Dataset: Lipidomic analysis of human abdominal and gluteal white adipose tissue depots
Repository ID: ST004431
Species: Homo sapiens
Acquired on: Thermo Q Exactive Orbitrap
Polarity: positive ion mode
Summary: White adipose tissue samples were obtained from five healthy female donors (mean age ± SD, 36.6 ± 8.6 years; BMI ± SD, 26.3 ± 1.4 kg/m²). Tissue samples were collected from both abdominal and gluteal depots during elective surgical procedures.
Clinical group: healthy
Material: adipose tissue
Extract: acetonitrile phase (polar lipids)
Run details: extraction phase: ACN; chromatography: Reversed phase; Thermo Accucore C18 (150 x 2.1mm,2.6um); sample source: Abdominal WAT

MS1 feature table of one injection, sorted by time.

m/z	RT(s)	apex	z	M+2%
259.170	177	3.4e5	-	-
407.337	177	3.1e5	-	-
429.320	177	2.2e5	-	-
504.308	177	1.4e5	-	-
460.365	177	8.8e4	-	-
860.596	177	8.2e4	-	-
363.871	177	4.6e4	-	-
460.293	177	4.4e4	-	-
372.348	180	2.7e5	-	-
439.427	180	1.7e5	-	-
384.348	180	1.0e5	-	-
293.197	180	1.0e5	-	-
373.900	180	8.1e4	-	-
504.391	180	6.5e4	-	-
409.372	180	4.8e4	-	-
298.275	182	1.3e5	-	-
402.286	182	8.6e4	-	-
334.877	182	4.8e4	-	-
428.375	185	1.7e5	-	-
430.318	185	1.2e5	-	-
581.400	188	1.4e5	1	-
561.365	188	7.8e4	-	-
586.542	188	7.5e4	-	-
429.262	188	7.1e4	-	-
447.905	188	6.9e4	-	-
317.886	188	6.9e4	-	-
385.874	188	5.9e4	-	-
545.462	188	4.9e4	-	-
337.202	190	5.0e5	-	-
360.363	190	2.6e5	-	-
328.322	190	2.2e5	-	-
426.395	190	1.0e5	-	-
420.886	190	8.6e4	-	-
346.881	190	8.6e4	-	-
389.255	190	7.9e4	-	-
358.855	190	7.2e4	-	-
417.803	190	7.0e4	-	-
391.830	190	6.7e4	-	-
482.856	190	5.7e4	-	-
560.873	190	5.5e4	-	-
315.254	190	5.0e4	-	-
398.364	193	5.6e5	-	-
463.132	193	5.5e5	-	-
333.300	193	4.3e5	1	-
744.446	193	1.9e5	-	-
334.332	193	1.3e5	-	-
411.173	193	1.3e5	-	-
297.279	193	1.0e5	-	-
583.379	193	9.9e4	-	-
290.867	193	9.5e4	-	-
456.231	193	8.8e4	-	-
352.898	193	7.1e4	-	-
565.404	193	7.1e4	-	-
436.871	193	6.7e4	-	-
340.358	193	5.3e4	-	-
412.306	196	2.9e5	-	-
518.323	196	2.9e5	-	-
384.311	196	2.1e5	-	-
306.301	196	1.7e5	-	-
356.389	196	8.2e4	-	-
640.896	196	8.1e4	-	-
359.372	196	6.8e4	-	-
368.220	196	5.9e4	-	-
385.294	196	5.8e4	-	-
369.264	196	4.6e4	-	-
289.274	198	4.3e5	1	-
367.296	198	4.0e5	-	-
375.323	198	2.8e5	-	-
311.256	198	2.3e5	-	-
441.888	198	7.3e4	-	-
667.983	198	7.2e4	-	-
544.339	201	1.1e5	-	-
689.494	201	6.6e4	-	-
454.293	204	4.2e5	-	-
516.391	204	1.9e5	-	-
351.331	204	1.6e5	-	-
322.186	204	9.2e4	-	-
584.525	204	7.8e4	-	-
483.843	204	7.7e4	-	-
610.542	204	6.4e4	-	-
755.495	206	6.5e5	-	-
777.384	206	6.1e5	-	-
839.373	206	5.7e5	-	-
602.345	206	4.9e5	-	-
482.387	206	3.7e5	-	-
443.335	209	5.1e5	-	-
466.411	209	4.5e5	-	-
836.504	209	3.6e5	-	-
804.602	209	2.5e5	-	-
505.355	209	1.3e5	-	-
252.189	209	1.3e5	-	-
421.353	212	4.9e5	-	-
760.579	212	3.5e5	-	-
472.364	212	2.0e5	-	-
356.910	212	1.8e5	-	-
446.348	212	1.5e5	-	-
572.489	212	8.6e4	-	-
716.552	214	5.8e5	-	-
477.359	214	1.4e5	-	-
442.792	214	8.1e4	-	-
